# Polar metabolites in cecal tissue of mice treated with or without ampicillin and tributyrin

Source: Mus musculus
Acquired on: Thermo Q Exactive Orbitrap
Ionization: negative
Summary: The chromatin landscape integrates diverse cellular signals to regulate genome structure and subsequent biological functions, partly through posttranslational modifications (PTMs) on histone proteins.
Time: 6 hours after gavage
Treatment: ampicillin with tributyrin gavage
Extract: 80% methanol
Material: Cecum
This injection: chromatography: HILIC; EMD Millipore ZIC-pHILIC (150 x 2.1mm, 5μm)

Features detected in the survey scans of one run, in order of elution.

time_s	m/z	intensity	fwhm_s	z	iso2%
331	121.030	1.1e5	16	-	-
331	116.025	6.7e4	26	-	-
331	150.031	5.1e4	35	-	-
331	200.094	4.8e4	29	-	-
331	97.005	4.8e4	29	-	-
331	119.062	4.8e4	27	-	-
332	864.294	1.0e5	11	1	-
332	447.004	6.3e4	24	-	-
332	615.029	5.6e4	16	-	-
332	727.549	5.0e4	24	-	-
332	518.233	4.6e4	24	-	-
333	60.977	1.3e5	22	-	-
333	61.009	1.1e5	7	-	-
333	206.082	1.0e5	31	-	-
333	350.098	7.2e4	22	-	-
333	161.083	6.0e4	67	-	-
333	115.015	4.7e4	9	-	-
333	174.079	4.4e4	27	-	-
333	522.118	4.8e4	27	-	-
333	596.388	4.7e4	35	-	-
333	469.137	4.3e4	20	-	-
335	217.018	6.5e4	22	-	-
335	525.302	2.1e5	40	-	-
335	601.325	4.7e4	26	-	-
337	592.061	1.1e5	20	1	42
339	172.063	8.4e4	27	-	-
339	189.078	5.6e4	31	-	-
339	108.040	4.5e4	40	-	-
339	525.000	3.6e5	16	1	13
339	517.229	1.6e5	27	-	-
339	590.065	9.0e4	20	-	-
340	236.093	2.5e5	26	-	-
340	234.064	8.4e4	31	2	-
340	162.079	5.3e4	29	-	-
340	322.123	5.2e4	36	-	-
341	523.286	9.8e4	36	-	-
341	469.101	4.3e4	31	-	-
342	111.009	2.1e5	18	-	-
342	172.098	1.6e5	27	-	-
342	61.008	1.3e5	7	-	-
343	573.330	7.1e4	36	-	-
343	507.223	6.9e4	31	-	-
343	665.283	6.1e4	33	-	-
344	159.103	5.8e4	22	-	-
346	571.290	4.3e5	27	1	-
346	522.284	3.6e5	38	-	-
346	572.327	2.0e5	35	-	-
346	593.274	5.5e4	27	-	-
346	553.244	4.4e4	15	-	-
348	122.036	1.1e5	7	-	-
348	311.090	7.2e4	67	-	-
348	507.150	8.6e4	24	-	-
348	520.267	6.3e4	20	-	-
350	194.049	1.2e5	27	-	-
350	61.008	1.2e5	13	-	-
350	125.024	4.6e4	33	-	-
350	569.274	6.7e4	18	-	-
350	848.300	6.0e4	11	-	-
350	594.240	5.8e4	18	-	-
351	59.014	2.6e5	100	-	-
351	112.017	1.1e5	5	-	-
351	247.072	7.4e4	22	-	-
351	204.981	5.6e4	27	-	-
352	536.267	2.7e5	33	-	-
352	552.240	1.4e5	31	-	-
352	463.306	1.2e5	29	-	-
352	514.672	8.9e4	7	-	-
352	582.273	7.5e4	27	-	-
353	111.009	2.4e5	14	-	-
353	60.977	1.3e5	7	-	-
353	609.365	7.3e4	15	-	-
355	114.936	1.6e5	15	-	-
355	110.982	5.4e4	5	-	-
355	593.188	7.1e4	20	-	-
357	72.987	2.3e5	16	-	-
357	126.987	8.2e4	24	-	-
357	111.057	7.7e4	9	-	-
357	614.210	1.2e5	27	-	-
357	519.244	9.7e4	34	-	-
357	836.544	6.2e4	31	-	-
359	60.978	1.1e5	7	-	-
359	96.960	9.1e4	31	-	-
359	110.982	7.9e4	11	-	-
359	377.197	6.4e4	20	-	-
359	537.271	1.2e5	29	-	-
359	580.324	9.8e4	20	-	-
359	544.295	8.3e4	18	-	-
359	790.543	5.4e4	24	-	-
359	744.554	4.6e4	46	-	-
359	553.244	4.5e4	11	-	-
360	177.078	7.1e4	22	-	-
360	123.020	5.6e4	112	-	-
360	120.020	5.0e4	9	-	-
360	134.895	4.7e4	31	-	-
361	570.310	1.6e5	33	1	-
361	725.372	1.6e5	36	1	-
361	615.211	5.7e4	22	-	-
361	615.317	4.2e4	22	-	-
362	72.988	3.2e5	16	-	-
362	66.010	3.2e5	11	-	-
362	130.041	3.1e5	16	-	-
362	136.052	2.6e5	44	-	-
362	107.025	2.5e5	29	-	-
362	131.036	2.4e5	16	-	-
362	105.046	2.3e5	9	-	-
362	122.036	2.1e5	11	-	-
362	148.052	2.0e5	16	-	-
362	171.068	1.9e5	25	-	-
362	108.020	1.8e5	42	-	-
362	186.079	1.4e5	56	-	-
362	93.009	1.3e5	11	-	-
362	67.030	1.2e5	9	-	-
362	114.020	1.2e5	56	-	-
362	144.057	1.2e5	7	-	-
362	149.047	1.2e5	13	-	-
362	98.025	1.1e5	415	-	-
362	94.005	9.9e4	18	-	-
362	198.079	9.5e4	7	-	-
362	94.030	8.1e4	7	-	-
362	116.025	8.0e4	7	-	-
362	160.052	7.9e4	5	-	-
362	164.047	7.1e4	25	-	-
362	162.078	7.1e4	7	-	-
362	108.040	6.6e4	11	-	-
362	138.031	5.4e4	11	-	-
362	127.051	5.3e4	14	-	-
362	119.025	5.1e4	7	-	-
362	119.062	5.0e4	11	-	-
362	116.035	4.6e4	13	-	-
362	212.094	4.5e4	7	-	-
362	152.047	4.4e4	11	-	-
363	579.323	2.0e5	20	-	-
363	582.340	8.3e4	29	-	-
364	112.040	5.0e4	25	-	-
364	122.000	4.9e4	18	-	-
364	184.098	4.6e4	20	-	-
364	242.176	4.5e4	14	-	-
364	160.044	4.4e4	5	-	-
364	765.444	4.5e5	27	1	14
364	726.545	5.2e4	33	-	-
364	521.131	4.7e4	9	-	-
364	857.519	4.4e4	16	-	-
366	116.929	2.1e5	59	-	-
366	208.986	8.6e4	33	-	-
366	114.056	7.2e4	224	-	-
366	227.057	5.5e4	18	-	-
366	236.005	4.8e4	20	-	-
368	126.002	2.1e5	22	-	-
368	364.997	1.7e5	13	-	-
368	87.072	1.4e5	14	-	-
368	142.026	1.3e5	11	-	-
368	61.008	1.3e5	18	-	-
368	216.070	1.1e5	33	-	-
368	204.034	9.7e4	20	-	-
368	149.001	7.6e4	16	-	-
368	220.018	5.5e4	218	-	-
368	184.063	4.3e4	7	-	-
368	793.439	2.4e5	24	1	-
368	751.549	5.7e4	46	-	-
369	128.018	2.1e5	22	-	-
369	172.063	8.8e4	18	-	-
369	83.991	7.6e4	22	-	-
369	166.062	5.4e4	31	-	-
370	553.307	4.4e5	18	1	-
370	500.268	7.9e4	14	1	-
370	445.114	5.4e4	13	1	-
371	117.056	4.5e5	29	-	-
371	269.046	2.0e5	14	1	-
371	215.050	6.4e4	43	-	-
371	229.039	5.4e4	18	-	-
371	315.189	5.0e4	9	-	-
372	625.360	7.4e4	20	-	-
373	192.067	9.2e4	18	-	-
373	228.071	5.5e4	16	-	-
373	528.264	2.8e5	60	-	-
373	581.336	2.4e5	29	-	-
375	273.073	2.1e5	18	-	-
375	465.199	4.4e4	18	1	-
377	227.067	4.2e5	18	-	-
377	158.082	1.7e5	31	-	-
377	61.008	1.5e5	20	-	-
377	136.052	1.5e5	15	-	-
377	595.262	2.5e5	15	1	9
377	529.267	8.6e4	58	-	-
378	297.127	3.7e5	17	2	-
378	220.065	2.8e5	17	1	-
378	263.044	5.1e4	16	-	-
378	100.986	4.4e4	87	-	-
380	166.054	3.4e5	97	-	-
380	111.009	2.9e5	20	1	-
380	333.029	2.0e5	20	1	-
380	114.936	1.3e5	18	-	-
380	334.011	6.1e4	11	-	-
382	194.013	3.3e5	28	-	-
382	85.066	1.5e5	20	-	-
382	119.976	9.8e4	24	-	-
382	179.038	5.4e4	17	-	-
382	338.197	4.4e4	41	-	-
384	129.056	1.8e5	37	-	-
384	253.051	4.3e4	15	-	-
